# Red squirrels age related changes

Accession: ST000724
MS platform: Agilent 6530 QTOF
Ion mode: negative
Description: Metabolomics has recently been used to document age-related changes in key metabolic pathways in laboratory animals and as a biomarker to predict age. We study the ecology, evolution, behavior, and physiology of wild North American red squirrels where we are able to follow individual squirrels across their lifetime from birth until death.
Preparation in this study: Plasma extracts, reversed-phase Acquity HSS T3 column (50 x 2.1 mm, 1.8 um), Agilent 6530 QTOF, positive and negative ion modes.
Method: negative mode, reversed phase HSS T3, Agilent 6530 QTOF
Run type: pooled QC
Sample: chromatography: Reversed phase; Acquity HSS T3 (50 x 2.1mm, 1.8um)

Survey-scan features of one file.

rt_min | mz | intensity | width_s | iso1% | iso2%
23.24 | 669.461 | 4.7e3 | 5 | 52 | -
23.24 | 440.157 | 3.6e3 | 3 | - | -
23.24 | 132.942 | 3.4e3 | 5 | - | -
23.24 | 719.473 | 3.3e3 | 4 | 46 | -
23.24 | 957.737 | 3.1e3 | 3 | 64 | 24
23.24 | 381.196 | 2.7e3 | 3 | - | -
23.24 | 647.476 | 2.7e3 | 3 | - | -
23.24 | 597.361 | 2.3e3 | 3 | - | -
23.24 | 715.466 | 2.2e3 | 5 | 46 | 50
23.24 | 649.470 | 2.0e3 | 3 | - | -
23.24 | 688.455 | 1.6e3 | 3 | - | -
23.24 | 698.461 | 1.5e3 | 3 | - | -
23.24 | 689.446 | 1.4e3 | 4 | - | -
23.24 | 198.931 | 1.4e3 | 8 | - | -
23.24 | 193.857 | 1.3e3 | 4 | - | -
23.24 | 451.183 | 1.3e3 | 3 | - | -
23.24 | 718.447 | 1.3e3 | 4 | - | -
23.24 | 672.457 | 1.2e3 | 5 | - | -
23.25 | 399.190 | 2.3e3 | 2 | - | -
23.25 | 793.480 | 1.5e3 | 4 | 52 | -
23.26 | 487.228 | 3.9e3 | 6 | - | -
23.26 | 413.135 | 2.9e3 | 4 | - | -
23.26 | 671.457 | 2.5e3 | 5 | - | -
23.26 | 542.166 | 1.6e3 | 6 | 55 | -
23.27 | 423.164 | 5.6e3 | 3 | 24 | 28
23.27 | 601.203 | 2.2e3 | 5 | - | -
23.27 | 593.364 | 2.1e3 | 4 | 49 | -
23.27 | 818.553 | 2.1e3 | 4 | 50 | -
23.27 | 555.211 | 1.4e3 | 7 | - | -
23.28 | 433.212 | 4.3e3 | 3 | - | -
23.28 | 603.392 | 2.3e3 | 3 | - | -
23.28 | 587.206 | 1.5e3 | 3 | - | -
23.29 | 635.410 | 2.5e3 | 3 | 57 | -
23.30 | 637.395 | 2.1e3 | 4 | 56 | 27
23.31 | 536.372 | 5.0e3 | 4 | 33 | -
23.31 | 720.501 | 4.3e3 | 3 | - | -
23.31 | 721.497 | 4.1e3 | 4 | 43 | -
23.31 | 410.208 | 2.2e3 | 3 | 39 | -
23.31 | 627.223 | 1.8e3 | 4 | 47 | -
23.31 | 614.395 | 6.6e3 | 4 | 31 | 33
23.31 | 447.183 | 5.7e3 | 4 | - | -
23.31 | 746.516 | 5.3e3 | 3 | 60 | -
23.31 | 692.419 | 4.6e3 | 4 | 39 | -
23.31 | 359.295 | 4.2e3 | 3 | 32 | -
23.31 | 438.207 | 3.9e3 | 4 | - | -
23.31 | 428.182 | 3.9e3 | 3 | 41 | 38
23.31 | 345.256 | 3.8e3 | 3 | 23 | 34
23.31 | 449.179 | 3.5e3 | 4 | 28 | -
23.31 | 445.254 | 3.4e3 | 3 | - | -
23.31 | 496.212 | 3.4e3 | 3 | - | -
23.31 | 355.285 | 3.2e3 | 3 | 26 | -
23.31 | 367.239 | 2.6e3 | 3 | - | -
23.31 | 439.226 | 2.5e3 | 3 | - | -
23.31 | 472.206 | 2.3e3 | 3 | 39 | 51
23.31 | 486.187 | 1.6e3 | 3 | - | -
23.31 | 888.705 | 1.5e3 | 3 | - | -
23.31 | 760.401 | 1.4e3 | 4 | - | -
23.31 | 460.204 | 1.3e3 | 7 | - | -
23.31 | 641.547 | 1.3e3 | 2 | - | -
23.32 | 311.292 | 7.9e3 | 3 | 20 | -
23.32 | 613.216 | 1.5e3 | 4 | 62 | -
23.32 | 483.317 | 1.5e3 | 4 | - | -
23.32 | 682.383 | 1.3e3 | 5 | - | -
23.32 | 468.242 | 1.2e3 | 4 | - | -
23.33 | 844.565 | 1.3e3 | 7 | 51 | -
23.34 | 138.893 | 2.1e3 | 7 | - | -
23.35 | 433.233 | 3.4e3 | 3 | - | -
23.35 | 164.926 | 1.4e3 | 11 | - | -
23.36 | 650.441 | 5.0e3 | 3 | 31 | 9
23.36 | 173.959 | 2.5e3 | 7 | - | -
23.36 | 691.504 | 1.6e3 | 6 | - | -
23.36 | 860.565 | 2.4e3 | 7 | - | -
23.38 | 470.235 | 3.3e3 | 4 | 39 | -
23.38 | 846.585 | 2.5e3 | 5 | 49 | 27
23.38 | 457.233 | 2.1e3 | 19 | - | -
23.38 | 365.266 | 1.6e3 | 4 | - | -
23.38 | 426.207 | 1.4e3 | 2 | - | -
23.39 | 119.036 | 7.6e3 | 4 | 9 | -
23.39 | 589.447 | 5.0e3 | 3 | 45 | -
23.39 | 255.232 | 4.2e3 | 3 | 19 | -
23.39 | 281.248 | 4.0e3 | 3 | 18 | -
23.39 | 573.452 | 3.5e3 | 2 | 56 | 36
23.39 | 423.228 | 3.2e3 | 9 | - | -
23.39 | 279.232 | 3.0e3 | 3 | - | -
23.39 | 391.288 | 2.9e3 | 3 | 26 | -
23.39 | 527.410 | 2.5e3 | 3 | - | -
23.39 | 355.319 | 2.0e3 | 2 | - | -
23.39 | 449.315 | 1.7e3 | 4 | - | -
23.39 | 142.928 | 1.5e3 | 9 | - | -
23.39 | 419.319 | 1.5e3 | 4 | - | -
23.39 | 168.030 | 1.5e3 | 3 | - | -
23.39 | 151.040 | 1.3e3 | 3 | - | -
23.40 | 165.895 | 2.1e3 | 18 | - | -
23.40 | 131.046 | 1.6e3 | 30 | - | -
23.40 | 554.430 | 1.4e3 | 2 | - | -
23.40 | 164.921 | 1.4e3 | 3 | - | -
23.40 | 483.327 | 1.3e3 | 23 | - | -
23.41 | 717.515 | 1.6e3 | 4 | 39 | -
23.42 | 194.925 | 1.4e3 | 7 | - | -
23.42 | 763.560 | 1.3e3 | 4 | - | -
23.43 | 842.554 | 1.7e3 | 6 | 51 | -
23.44 | 335.295 | 3.1e3 | 3 | 28 | -
23.44 | 524.299 | 1.9e3 | 4 | 33 | -
23.44 | 423.346 | 1.3e3 | 2 | - | -
23.44 | 910.563 | 1.3e3 | 6 | 62 | -
23.45 | 433.237 | 3.6e3 | 17 | 25 | -
23.45 | 385.312 | 2.7e3 | 3 | 21 | -
23.45 | 445.209 | 1.7e3 | 3 | 37 | 61
23.46 | 184.900 | 1.3e3 | 5 | - | -
23.46 | 583.375 | 3.3e3 | 3 | 25 | 35
23.47 | 561.380 | 2.8e3 | 3 | 40 | -
23.47 | 593.408 | 2.6e3 | 3 | 42 | -
23.47 | 705.518 | 2.0e3 | 4 | 48 | -
23.47 | 735.526 | 1.5e3 | 3 | 41 | -
23.50 | 553.425 | 3.4e3 | 5 | - | -
23.50 | 505.333 | 1.9e3 | 2 | - | -
23.50 | 164.924 | 1.6e3 | 10 | - | -
23.50 | 205.840 | 1.5e3 | 12 | - | -
23.51 | 165.897 | 1.9e3 | 8 | - | -
23.51 | 174.956 | 4.9e3 | 83 | - | -
23.51 | 638.440 | 4.0e3 | 5 | 41 | 14
23.51 | 716.487 | 2.2e3 | 4 | 51 | -
23.51 | 687.278 | 1.4e3 | 13 | 40 | -
23.52 | 844.568 | 1.8e3 | 8 | 49 | -
23.54 | 785.545 | 5.1e3 | 3 | 46 | 16
23.54 | 102.946 | 2.4e3 | 13 | - | -
23.54 | 637.433 | 2.0e3 | 5 | - | -
23.54 | 853.537 | 1.3e3 | 3 | 56 | -
23.55 | 627.402 | 2.2e3 | 3 | - | -
23.56 | 596.293 | 3.5e3 | 29 | - | -
23.56 | 327.186 | 1.7e3 | 19 | - | -
23.56 | 128.880 | 1.3e3 | 15 | - | -
23.56 | 652.455 | 3.1e3 | 4 | 49 | -
23.57 | 393.170 | 1.5e3 | 30 | - | -
23.57 | 201.888 | 1.3e3 | 18 | - | -
23.57 | 748.515 | 1.3e3 | 5 | 45 | 46
23.58 | 861.551 | 5.1e3 | 38 | 83 | -
23.58 | 134.892 | 4.3e3 | 9 | - | -
23.59 | 924.588 | 2.1e3 | 3 | 58 | -
23.59 | 182.899 | 1.9e3 | 23 | - | -
23.59 | 397.333 | 1.3e3 | 4 | - | -
23.60 | 761.545 | 2.2e3 | 5 | 59 | 29
23.60 | 934.610 | 2.0e3 | 4 | 61 | -
23.60 | 132.939 | 2.0e3 | 16 | - | -
23.60 | 348.950 | 1.7e3 | 6 | - | -
23.60 | 184.899 | 1.6e3 | 19 | - | -
23.60 | 164.927 | 1.4e3 | 15 | - | -
23.61 | 846.585 | 3.5e3 | 5 | 55 | -
23.61 | 732.559 | 2.2e3 | 3 | 37 | -
23.61 | 836.549 | 1.3e3 | 6 | 44 | 54
23.61 | 870.584 | 1.3e3 | 7 | - | -
23.61 | 768.539 | 3.9e3 | 3 | 46 | 49
23.61 | 778.569 | 3.0e3 | 3 | 48 | 19
23.61 | 138.894 | 2.6e3 | 23 | - | -
23.61 | 497.336 | 1.6e3 | 4 | - | -
23.61 | 816.541 | 1.5e3 | 7 | - | -
23.61 | 888.583 | 1.2e3 | 6 | - | -
23.62 | 555.442 | 5.5e3 | 11 | 42 | -
23.64 | 577.427 | 1.2e3 | 7 | - | -
23.66 | 134.865 | 1.9e3 | 3 | - | -
23.66 | 817.542 | 1.6e3 | 6 | 74 | -
23.66 | 750.547 | 8.7e3 | 3 | 50 | -
23.66 | 449.197 | 5.4e3 | 4 | 27 | 63
23.66 | 379.283 | 5.3e3 | 4 | 32 | -
23.66 | 749.546 | 4.8e3 | 4 | - | -
23.66 | 440.223 | 4.3e3 | 4 | - | -
23.66 | 787.524 | 4.1e3 | 4 | 52 | -
23.66 | 489.217 | 2.5e3 | 21 | - | -
23.66 | 629.241 | 2.5e3 | 4 | - | -
23.66 | 411.222 | 2.3e3 | 4 | - | -
23.66 | 430.195 | 2.3e3 | 4 | - | -
23.66 | 347.272 | 1.8e3 | 3 | 29 | -
23.66 | 725.524 | 1.8e3 | 3 | 49 | 41
23.66 | 369.253 | 1.6e3 | 3 | - | -
23.66 | 777.492 | 1.5e3 | 4 | - | -
23.67 | 709.507 | 5.3e3 | 5 | 45 | 52
23.67 | 498.229 | 3.7e3 | 4 | 48 | -
23.67 | 474.220 | 2.9e3 | 4 | 48 | -
23.67 | 615.237 | 2.4e3 | 3 | 54 | -
23.67 | 441.238 | 2.1e3 | 3 | - | -
23.67 | 855.509 | 1.8e3 | 5 | 54 | -
23.67 | 439.170 | 1.8e3 | 3 | - | -
23.67 | 357.301 | 1.7e3 | 3 | - | -
23.67 | 447.268 | 1.6e3 | 3 | - | -
23.67 | 488.203 | 1.5e3 | 4 | - | -
23.69 | 792.538 | 1.3e3 | 7 | - | -
23.70 | 564.403 | 3.0e3 | 4 | 33 | -
23.70 | 682.389 | 1.3e3 | 11 | - | -
23.71 | 348.952 | 2.2e3 | 3 | - | -
23.71 | 567.351 | 1.6e3 | 3 | - | -
23.71 | 710.415 | 1.3e3 | 3 | - | -
23.72 | 642.427 | 5.0e3 | 4 | 41 | 49
23.72 | 338.906 | 1.3e3 | 25 | - | -
23.72 | 134.891 | 3.4e3 | 10 | - | -
23.72 | 778.523 | 1.3e3 | 6 | - | -
23.72 | 848.533 | 1.3e3 | 3 | - | -
23.73 | 136.893 | 4.6e3 | 51 | - | -
23.73 | 752.545 | 3.7e3 | 3 | 60 | 40
23.73 | 485.248 | 2.0e3 | 3 | - | -
23.73 | 201.890 | 1.3e3 | 9 | - | -
